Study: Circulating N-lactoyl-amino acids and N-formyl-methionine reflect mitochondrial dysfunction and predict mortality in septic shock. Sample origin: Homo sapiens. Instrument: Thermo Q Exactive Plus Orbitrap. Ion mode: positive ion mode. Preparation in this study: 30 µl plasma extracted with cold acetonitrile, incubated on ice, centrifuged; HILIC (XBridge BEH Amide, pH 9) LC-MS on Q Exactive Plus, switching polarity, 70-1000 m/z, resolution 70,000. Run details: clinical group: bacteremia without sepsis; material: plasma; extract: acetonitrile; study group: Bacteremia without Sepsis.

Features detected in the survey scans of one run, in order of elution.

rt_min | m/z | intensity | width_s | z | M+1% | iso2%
6.57 | 306.852 | 3.7e5 | 7 | - | - | -
6.57 | 382.837 | 3.7e5 | 5 | - | - | -
6.57 | 104.071 | 2.4e5 | 22 | - | - | -
6.57 | 144.982 | 2.3e5 | 15 | - | - | -
6.57 | 404.819 | 2.0e5 | 5 | - | - | -
6.57 | 125.071 | 1.8e5 | 20 | - | - | -
6.57 | 426.801 | 1.7e5 | 5 | - | - | -
6.57 | 435.017 | 1.5e5 | 6 | - | - | -
6.57 | 144.934 | 1.3e5 | 5 | - | - | -
6.57 | 108.056 | 1.3e5 | 21 | - | - | -
6.57 | 180.894 | 1.2e5 | 7 | - | - | -
6.57 | 448.783 | 1.1e5 | 5 | - | - | -
6.57 | 388.855 | 1.1e5 | 6 | - | - | -
6.57 | 456.998 | 1.0e5 | 6 | - | - | -
6.57 | 146.980 | 9.7e4 | 16 | - | - | -
6.57 | 256.300 | 9.4e4 | 22 | - | - | -
6.57 | 413.035 | 7.7e4 | 5 | - | - | -
6.57 | 231.098 | 6.8e4 | 6 | - | - | -
6.57 | 100.076 | 6.7e4 | 21 | - | - | -
6.57 | 478.980 | 6.2e4 | 7 | - | - | -
6.57 | 123.055 | 6.2e4 | 18 | - | - | -
6.57 | 115.050 | 6.2e4 | 22 | - | - | -
6.57 | 146.081 | 4.5e4 | 17 | - | - | -
6.57 | 89.035 | 4.5e4 | 9 | - | - | -
6.57 | 300.844 | 4.5e4 | 5 | - | - | -
6.57 | 286.866 | 4.3e4 | 5 | - | - | -
6.57 | 322.825 | 4.2e4 | 5 | - | - | -
6.57 | 244.129 | 4.1e4 | 6 | - | - | -
6.57 | 250.988 | 3.7e4 | 9 | - | - | -
6.57 | 488.776 | 3.6e4 | 5 | - | - | -
6.57 | 154.061 | 3.6e4 | 15 | - | - | -
6.57 | 194.103 | 3.5e4 | 14 | - | - | -
6.59 | 122.081 | 7.4e5 | 20 | 1 | 4 | -
6.59 | 204.913 | 4.0e5 | 9 | - | - | -
6.59 | 143.118 | 4.0e5 | 9 | 1 | 8 | -
6.59 | 75.055 | 3.8e5 | 18 | - | - | -
6.59 | 246.924 | 3.2e5 | 7 | - | - | -
6.59 | 270.885 | 2.2e5 | 9 | - | - | -
6.59 | 286.916 | 1.7e5 | 9 | - | - | -
6.59 | 100.112 | 1.7e5 | 20 | - | - | -
6.59 | 346.844 | 1.4e5 | 6 | - | - | -
6.59 | 310.877 | 1.4e5 | 9 | - | - | -
6.59 | 352.888 | 1.3e5 | 7 | - | - | -
6.59 | 412.816 | 8.9e4 | 6 | - | - | -
6.59 | 328.927 | 8.0e4 | 7 | - | - | -
6.59 | 428.847 | 5.1e4 | 6 | - | - | -
6.59 | 500.962 | 4.4e4 | 7 | - | - | -
6.59 | 496.798 | 4.2e4 | 4 | - | - | -
6.59 | 199.180 | 4.0e4 | 18 | - | - | -
6.59 | 522.944 | 3.6e4 | 7 | - | - | -
6.59 | 188.176 | 3.5e4 | 14 | - | - | -
6.61 | 234.918 | 4.9e5 | 5 | - | - | -
6.61 | 180.088 | 3.3e5 | 7 | - | - | -
6.61 | 274.910 | 2.3e5 | 5 | - | - | -
6.61 | 97.040 | 8.2e4 | 18 | - | - | -
6.61 | 376.849 | 7.5e4 | 5 | - | - | -
6.61 | 296.918 | 7.1e4 | 5 | - | - | -
6.61 | 99.067 | 7.0e4 | 22 | - | - | -
6.61 | 368.919 | 5.0e4 | 7 | - | - | -
6.61 | 96.044 | 4.4e4 | 18 | - | - | -
6.61 | 392.880 | 4.4e4 | 7 | - | - | -
6.63 | 365.174 | 8.5e4 | 5 | - | - | -
6.63 | 202.069 | 6.5e4 | 7 | - | - | -
6.63 | 221.077 | 4.0e4 | 5 | - | - | -
6.65 | 162.076 | 5.3e5 | 6 | - | - | -
6.65 | 257.074 | 3.7e5 | 4 | - | - | -
6.65 | 102.055 | 2.8e5 | 28 | - | - | -
6.65 | 143.081 | 2.4e5 | 4 | - | - | -
6.65 | 128.071 | 7.8e4 | 22 | - | - | -
6.65 | 130.086 | 7.0e4 | 21 | - | - | -
6.69 | 88.039 | 7.5e5 | 5 | - | - | -
6.69 | 78.768 | 4.0e5 | 13 | - | - | -
6.69 | 351.013 | 3.1e5 | 22 | - | - | -
6.69 | 77.800 | 2.4e5 | 6 | - | - | -
6.69 | 75.946 | 2.3e5 | 7 | - | - | -
6.69 | 124.037 | 2.2e5 | 14 | - | - | -
6.69 | 145.097 | 1.8e5 | 8 | - | - | -
6.69 | 203.103 | 1.6e5 | 8 | - | - | -
6.71 | 73.273 | 1.1e6 | 6 | - | - | -
6.71 | 915.227 | 1.1e6 | 5 | 1 | 40 | -
6.71 | 627.128 | 8.0e5 | 5 | - | - | -
6.71 | 146.044 | 4.7e5 | 7 | - | - | -
6.71 | 313.143 | 4.0e5 | 25 | - | - | -
6.71 | 74.060 | 3.5e5 | 6 | - | - | -
6.71 | 429.012 | 3.1e5 | 8 | - | - | -
6.71 | 293.436 | 2.9e5 | 6 | - | - | -
6.71 | 217.082 | 2.7e5 | 9 | - | - | -
6.71 | 205.082 | 2.3e5 | 15 | - | - | -
6.71 | 73.524 | 2.3e5 | 6 | - | - | -
6.71 | 85.076 | 1.5e5 | 12 | - | - | -
6.71 | 72.081 | 1.2e5 | 43 | - | - | -
6.73 | 166.026 | 1.1e6 | 6 | - | - | -
6.73 | 287.055 | 1.0e6 | 7 | - | - | -
6.73 | 507.055 | 8.8e5 | 6 | 2 | 55 | -
6.73 | 86.060 | 7.4e5 | 6 | - | - | -
6.73 | 390.082 | 6.8e5 | 5 | - | - | -
6.73 | 339.035 | 6.2e5 | 7 | - | - | -
6.73 | 328.082 | 5.1e5 | 6 | - | - | -
6.73 | 175.031 | 5.0e5 | 7 | - | - | -
6.73 | 82.759 | 4.9e5 | 7 | - | - | -
